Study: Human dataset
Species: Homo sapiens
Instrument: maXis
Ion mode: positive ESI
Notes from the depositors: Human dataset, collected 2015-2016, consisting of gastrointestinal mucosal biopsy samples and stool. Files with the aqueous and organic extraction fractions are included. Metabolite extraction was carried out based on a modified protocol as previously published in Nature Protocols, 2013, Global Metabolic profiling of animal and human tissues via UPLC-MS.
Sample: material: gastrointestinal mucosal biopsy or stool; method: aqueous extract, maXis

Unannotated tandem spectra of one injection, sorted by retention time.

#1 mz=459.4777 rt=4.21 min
strong (>30%): 110.071 120.080 136.075 166.060 237.123
medium (5-30%): 130.086 147.111 162.099 174.090 192.102 195.088 207.123 212.115 235.115 238.125 257.139 398.176 400.160

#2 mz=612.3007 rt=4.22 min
strong (>30%): 110.070 129.102 136.075 235.121 237.124 265.118
medium (5-30%): 120.078 121.085 162.099 166.061 207.125 257.141 382.139 383.195 497.208 527.261 589.330 594.786

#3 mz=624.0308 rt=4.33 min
strong (>30%): 622.029
medium (5-30%): 540.005
weak (<5%): 393.970 455.986 475.993 477.989 541.007 558.014 624.030

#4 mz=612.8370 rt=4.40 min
strong (>30%): 120.081 165.103
medium (5-30%): 121.081 158.100 186.089 199.181 227.175 252.095 259.106 269.126 276.132 277.137 299.169 365.171 390.172 423.218 439.226 443.207

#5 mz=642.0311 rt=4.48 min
strong (>30%): 200.118 201.125 227.119 229.120 341.158 540.311 546.298 602.019 603.007
medium (5-30%): 185.167 226.123 325.180 361.721 381.198 405.711 538.031 540.003 586.291

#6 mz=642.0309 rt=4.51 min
strong (>30%): 129.102 226.120 325.184 602.024
medium (5-30%): 133.055 198.934 229.120 241.997 243.147 244.135 276.129 459.280 479.986 519.984 562.093 592.309 603.021 639.998

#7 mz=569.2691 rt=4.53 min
strong (>30%): 110.070 120.080 235.118 237.123
medium (5-30%): 136.078 137.083 159.076 183.110 207.123 229.118 238.128 257.134 265.119 282.127 432.193 513.251 530.251 534.260

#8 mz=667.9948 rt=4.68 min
strong (>30%): 622.029 623.025
medium (5-30%): 113.075 125.988 142.061 200.056 200.137 231.104 257.115 277.032 475.993 515.347 540.011 544.176 548.949 576.304 594.738 602.014

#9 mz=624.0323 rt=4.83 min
strong (>30%): 622.028
medium (5-30%): 540.004
weak (<5%): 393.970 455.984 475.992 477.988 558.015 624.031

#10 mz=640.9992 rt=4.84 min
strong (>30%): 602.020
medium (5-30%): 137.077 171.113 188.096 188.921 300.071 341.193 355.860 357.176 444.008 454.244 490.128 512.140 518.010 530.245 562.023 607.797 622.053

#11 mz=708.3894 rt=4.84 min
strong (>30%): 120.081 129.102 185.126 233.164 261.157 310.174 332.191
medium (5-30%): 213.088 234.169 240.136 299.168 327.168 351.179 355.192 438.223 579.931 602.013 640.359

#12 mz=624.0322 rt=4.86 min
strong (>30%): 622.028
medium (5-30%): 540.005
weak (<5%): 393.971 415.971 455.986 475.992 477.988 558.014

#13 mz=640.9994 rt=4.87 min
strong (>30%): 356.225 602.020 603.016
medium (5-30%): 130.105 152.059 186.093 215.099 337.164 378.902 486.355 511.122 518.079 538.272 540.001 545.272 563.103 565.969 582.032

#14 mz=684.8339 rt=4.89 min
strong (>30%): 622.030
medium (5-30%): 103.055 198.157 235.127 263.091 263.140 287.181 345.714 403.409 482.316 500.261 515.275 540.015 571.260 577.006 586.925 623.026 646.281

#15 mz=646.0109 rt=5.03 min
strong (>30%): 644.012
medium (5-30%): 129.101 144.085 155.080 204.935 226.157 227.118 255.999 259.094 261.161 394.197 451.943 454.498 471.343 534.189 559.816 574.280 617.724

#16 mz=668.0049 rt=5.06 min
strong (>30%): 622.027
medium (5-30%): 127.085 136.060 161.978 183.145 201.127 251.111 264.122 266.151 314.224 371.332 378.228 431.222 453.854 493.219 516.244 546.299 623.028

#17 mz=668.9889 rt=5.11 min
strong (>30%): 622.027
medium (5-30%): 129.100 155.078 195.104 197.094 267.116 316.886 354.184 381.172 425.899 428.260 478.000 500.599 540.000 541.008 563.763 623.033 662.839

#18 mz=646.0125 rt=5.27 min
strong (>30%): 644.006
medium (5-30%): 112.086 147.112 156.125 191.119 241.088 320.147 324.101 339.216 396.167 436.857 469.483 502.797 522.834 540.542 602.040 622.040 629.263

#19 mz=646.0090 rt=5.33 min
strong (>30%): 644.013
medium (5-30%): 144.078 166.046 238.121 251.122 287.994 360.059 367.934 444.402 446.704 478.856 481.224 515.356 532.957 534.207 583.012 610.375 641.337

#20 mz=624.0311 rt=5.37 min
strong (>30%): 622.029
medium (5-30%): 540.005
weak (<5%): 393.970 413.976 455.985 475.992 477.989 558.016

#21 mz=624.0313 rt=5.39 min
strong (>30%): 622.029
medium (5-30%): 477.988 540.005
weak (<5%): 393.969 455.985 475.991 558.016 624.031

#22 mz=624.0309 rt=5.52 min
strong (>30%): 622.028
medium (5-30%): 477.989 540.004
weak (<5%): 393.969 413.975 455.986 475.992 558.017 624.030

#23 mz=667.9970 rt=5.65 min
strong (>30%): 622.027
medium (5-30%): 124.078 129.103 136.071 144.078 210.087 328.671 355.207 355.947 436.252 451.487 476.018 478.460 480.190 525.303 550.821 623.036 628.988

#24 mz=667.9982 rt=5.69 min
strong (>30%): 622.026 623.031
medium (5-30%): 119.046 129.101 130.046 136.078 209.083 212.108 228.139 240.092 254.937 340.190 388.896 393.079 443.756 540.991 615.248 646.357

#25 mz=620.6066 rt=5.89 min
strong (>30%): 477.989 540.005 558.015
medium (5-30%): 269.936 289.942 290.928 331.953 351.961 352.946 393.970 413.976 414.968 415.973 455.985 457.980 475.992 541.008 559.016

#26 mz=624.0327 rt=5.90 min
strong (>30%): 622.029
medium (5-30%): 477.989 540.005
weak (<5%): 393.969 455.987 475.993 541.009 558.016 624.032

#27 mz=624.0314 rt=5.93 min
strong (>30%): 622.029
medium (5-30%): 540.005
weak (<5%): 393.970 413.978 475.992 477.988 558.016 624.035

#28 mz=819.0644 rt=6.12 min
strong (>30%): 110.072 181.102 209.096 221.114 266.122 300.159 318.163 337.196 380.154 436.233
medium (5-30%): 129.101 159.091 171.112 199.105 319.170 365.200 366.195 394.179

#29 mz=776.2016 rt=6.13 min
strong (>30%): 102.066 124.079 133.087 146.093 155.097 166.088 177.112 188.103 221.111 622.024
medium (5-30%): 117.088 131.070 144.076 221.138 397.202 419.223 434.232 774.440

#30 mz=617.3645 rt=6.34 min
strong (>30%): 102.069 124.080 133.086 144.076 166.088 177.112 540.004
medium (5-30%): 134.087 146.092 188.101 210.118 221.136 232.127 393.972 475.995 477.986 558.014 570.319

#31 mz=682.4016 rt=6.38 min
strong (>30%): 102.065 124.080 133.087 144.076 146.093 166.087 177.111 210.119 221.137 232.129 233.067 622.029 679.387
medium (5-30%): 199.112 277.094 284.134 285.147 439.222

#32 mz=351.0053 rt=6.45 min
strong (>30%): 262.089
medium (5-30%): 91.050 107.007 125.993 152.017 165.012 176.934 208.880 224.985 234.859 246.967 261.083 276.983 278.944 290.906 330.072 335.194 349.194

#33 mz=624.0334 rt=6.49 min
strong (>30%): 622.029
medium (5-30%): 540.005
weak (<5%): 393.971 415.971 455.986 475.992 477.990 558.016 624.032

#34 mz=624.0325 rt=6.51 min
strong (>30%): 622.029
medium (5-30%): 540.005
weak (<5%): 393.969 415.974 455.987 475.994 477.990 558.016 624.031

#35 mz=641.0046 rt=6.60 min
strong (>30%): 102.064 124.088 128.952 129.101 131.017 133.085 137.065 149.082 157.059 162.037 164.113 177.114 188.105 210.110 269.166 535.280 582.000 602.023

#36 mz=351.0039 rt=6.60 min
strong (>30%): 91.055 107.006 153.984 159.013 167.004 179.018 183.035 185.049 189.935 194.940 201.000 228.876 229.075 242.883 252.945 262.089 291.934 315.945

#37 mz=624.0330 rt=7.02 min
strong (>30%): 622.029
medium (5-30%): 477.988 540.004
weak (<5%): 393.971 413.978 455.986 475.994 541.007 558.016 624.035

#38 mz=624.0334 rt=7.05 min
strong (>30%): 622.028
medium (5-30%): 540.006
weak (<5%): 393.971 413.976 455.990 475.994 477.989 558.013 624.032

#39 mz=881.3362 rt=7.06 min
strong (>30%): 120.081 121.083 129.102 136.074 201.124 216.096 225.120 286.137 356.143 630.917 716.442 716.940 823.510 823.997 840.385
medium (5-30%): 186.121 198.087 476.755

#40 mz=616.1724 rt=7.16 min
strong (>30%): 557.161 616.174
medium (5-30%): 120.077 215.137 498.144 540.018 543.160 556.185 558.165 559.164
weak (<5%): 110.074 167.092 323.170 366.393 387.935 396.815 484.259 614.166

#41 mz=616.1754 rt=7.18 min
strong (>30%): 557.163 616.174
medium (5-30%): 498.143 555.163 558.163 614.179
weak (<5%): 175.109 270.986 429.159 473.567 493.213 499.152 521.269 543.140 556.168 559.162 561.779 602.020

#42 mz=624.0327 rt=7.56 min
strong (>30%): 622.029
medium (5-30%): 477.989 540.006
weak (<5%): 393.969 413.975 455.988 475.993 558.016 624.029

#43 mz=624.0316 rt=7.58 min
strong (>30%): 622.029
medium (5-30%): 540.005
weak (<5%): 393.971 415.973 455.988 475.993 477.990 558.016 624.032

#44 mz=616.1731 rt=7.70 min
strong (>30%): 557.166 616.173
medium (5-30%): 146.067 303.019 400.867 425.881 445.397 446.894 464.348 496.422 513.271 543.162 548.236 550.518 558.003 558.171 571.255 614.184

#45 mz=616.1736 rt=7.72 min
strong (>30%): 557.164 616.174
medium (5-30%): 102.064 220.902 230.149 269.940 271.102 336.975 407.911 409.484 429.155 429.340 441.194 452.689 498.142 558.167 570.718 614.181

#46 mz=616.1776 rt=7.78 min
strong (>30%): 557.164 616.175
medium (5-30%): 129.106 263.870 301.013 385.454 419.928 428.092 452.388 498.953 499.149 499.456 524.250 526.321 532.948 558.017 558.144 559.158

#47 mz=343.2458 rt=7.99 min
strong (>30%): 343.245
medium (5-30%): 112.078 162.917 168.954 185.951 186.230 186.929 198.903 204.978 214.970 220.929 226.963 232.911 241.923 288.934 292.937 292.998 316.178

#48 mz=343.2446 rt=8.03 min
strong (>30%): 186.222 343.244
medium (5-30%): 135.080 145.176 158.931 169.024 172.933 179.112 197.080 202.212 207.058 236.071 245.936 246.076 256.962 259.017 262.885 293.032

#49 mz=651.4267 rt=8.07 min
strong (>30%): 651.426
weak (<5%): 206.989 244.882 264.873 322.834 374.788 391.223 405.828 453.350 463.020 472.792 481.247 482.881 488.416 553.984 579.980 622.076 648.804

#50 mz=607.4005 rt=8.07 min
strong (>30%): 607.398
weak (<5%): 162.996 220.879 234.127 298.082 348.864 365.449 375.327 379.193 382.027 384.982 393.786 419.847 446.242 472.247 482.522 512.226 585.375

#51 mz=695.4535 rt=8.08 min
strong (>30%): 695.453
weak (<5%): 115.088 184.076 233.160 309.200 312.808 342.094 443.379 448.524 480.583 540.017 576.479 602.014 603.004 620.364 622.030 630.992 657.680

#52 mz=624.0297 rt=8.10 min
strong (>30%): 622.029
medium (5-30%): 540.006
weak (<5%): 393.969 413.975 455.986 475.992 477.988 558.015 624.033

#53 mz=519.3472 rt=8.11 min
strong (>30%): 519.348
medium (5-30%): 104.104 136.928 152.983 184.073 237.885 273.921 328.899 347.004 347.935 365.841 374.977 423.816 453.075 463.346 487.194 488.284 517.378

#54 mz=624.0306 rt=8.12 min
strong (>30%): 622.029
medium (5-30%): 477.989 540.005 558.016
weak (<5%): 393.971 413.976 415.973 455.987 475.993 541.007 624.032

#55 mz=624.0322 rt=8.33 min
strong (>30%): 622.029
medium (5-30%): 477.989 540.006
weak (<5%): 393.971 455.987 475.993 541.009 558.013 624.033

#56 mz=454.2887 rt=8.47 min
strong (>30%): 313.273 314.276
medium (5-30%): 107.004 121.012 124.119 125.139 146.980 162.923 216.827 257.247 272.941 276.901 310.191 319.213 378.833 429.741 451.369 452.202

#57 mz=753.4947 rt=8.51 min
strong (>30%): 753.496
weak (<5%): 158.069 158.089 166.048 167.077 169.096 170.097 229.121 246.120 341.344 382.987 426.775 515.208 553.960 595.554 609.850 637.227 738.320

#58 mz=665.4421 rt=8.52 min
strong (>30%): 665.442
medium (5-30%): 622.022
weak (<5%): 104.111 129.063 141.106 236.980 262.066 410.443 411.323 417.709 501.188 541.686 547.254 558.012 567.779 602.022 622.110 623.038

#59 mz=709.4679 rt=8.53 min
strong (>30%): 709.467
weak (<5%): 110.073 129.100 173.135 189.083 217.085 259.113 295.949 299.176 324.930 429.163 451.128 488.728 543.104 543.322 590.949 600.714 649.361

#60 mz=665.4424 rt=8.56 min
strong (>30%): 665.441
medium (5-30%): 622.028 623.022
weak (<5%): 136.070 184.078 213.104 349.009 399.661 416.004 461.941 513.547 518.778 538.799 551.199 558.021 565.917 571.051 662.194

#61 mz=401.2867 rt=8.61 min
strong (>30%): 401.286
medium (5-30%): 115.962 116.971 117.960 126.963 186.964 229.919 331.951
weak (<5%): 119.960 125.960 131.973 149.987 306.166 311.954 318.971 373.966 375.966 393.974

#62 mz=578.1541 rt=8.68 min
strong (>30%): 104.107 158.041 184.071 192.952 240.100 422.014 467.210 475.217 478.320 479.328 482.729 534.279
medium (5-30%): 239.238 250.023 295.188 385.372 455.008 455.191

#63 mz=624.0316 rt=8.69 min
strong (>30%): 622.029
medium (5-30%): 540.005
weak (<5%): 393.971 413.977 455.987 475.992 477.989 558.015 624.031

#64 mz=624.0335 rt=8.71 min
strong (>30%): 622.029
medium (5-30%): 540.006
weak (<5%): 331.954 393.970 455.987 475.996 477.988 541.010 558.018 624.034

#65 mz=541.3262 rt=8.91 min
strong (>30%): 104.106 146.981 184.075 339.288 485.259
medium (5-30%): 162.950 254.959 284.077 352.785 385.001 416.198 449.696 452.219 474.373 486.267 505.822 539.335 541.325

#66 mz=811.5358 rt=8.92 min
strong (>30%): 811.535
medium (5-30%): 104.109
weak (<5%): 132.081 182.056 351.139 381.261 418.266 436.276 438.065 438.298 445.267 469.272 561.013 596.453 643.709 693.761 701.067 720.443

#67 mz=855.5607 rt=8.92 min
strong (>30%): 855.565
medium (5-30%): 105.106 110.069 157.057 288.116 328.109 408.160 438.223 469.005 486.053 495.714 502.195 513.276 584.696 622.025 755.420 796.176 853.608

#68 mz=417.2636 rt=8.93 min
strong (>30%): 133.096 157.035 159.114 191.012 200.003 240.097 254.912 254.969 268.213 296.065 309.869 337.212 368.973 411.472 414.769 415.308 415.759 417.265

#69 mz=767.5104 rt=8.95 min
strong (>30%): 767.509
weak (<5%): 104.108 136.072 240.137 266.167 310.219 367.053 433.077 470.493 490.085 495.235 519.481 593.769 614.371 634.787 689.386 733.936 746.835

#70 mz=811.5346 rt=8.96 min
strong (>30%): 811.537
medium (5-30%): 136.071
weak (<5%): 83.984 254.121 313.202 325.910 340.121 385.654 446.255 470.062 484.558 502.351 564.313 579.319 609.801 650.600 650.996 686.969

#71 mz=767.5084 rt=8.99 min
strong (>30%): 767.508
medium (5-30%): 120.075 230.134
weak (<5%): 91.056 207.115 380.114 429.213 432.981 457.219 542.775 551.415 560.231 587.766 597.047 622.015 630.368 678.430 679.882

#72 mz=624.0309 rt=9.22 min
strong (>30%): 622.029
medium (5-30%): 540.005
weak (<5%): 393.970 455.985 475.993 477.988 558.016 624.035

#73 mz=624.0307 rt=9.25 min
strong (>30%): 622.029
medium (5-30%): 540.005
weak (<5%): 393.970 455.988 475.993 477.989 558.014 624.034

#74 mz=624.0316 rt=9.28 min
strong (>30%): 622.029
medium (5-30%): 540.005 558.015
weak (<5%): 393.970 413.975 415.972 455.988 475.991 477.989 541.009 624.030
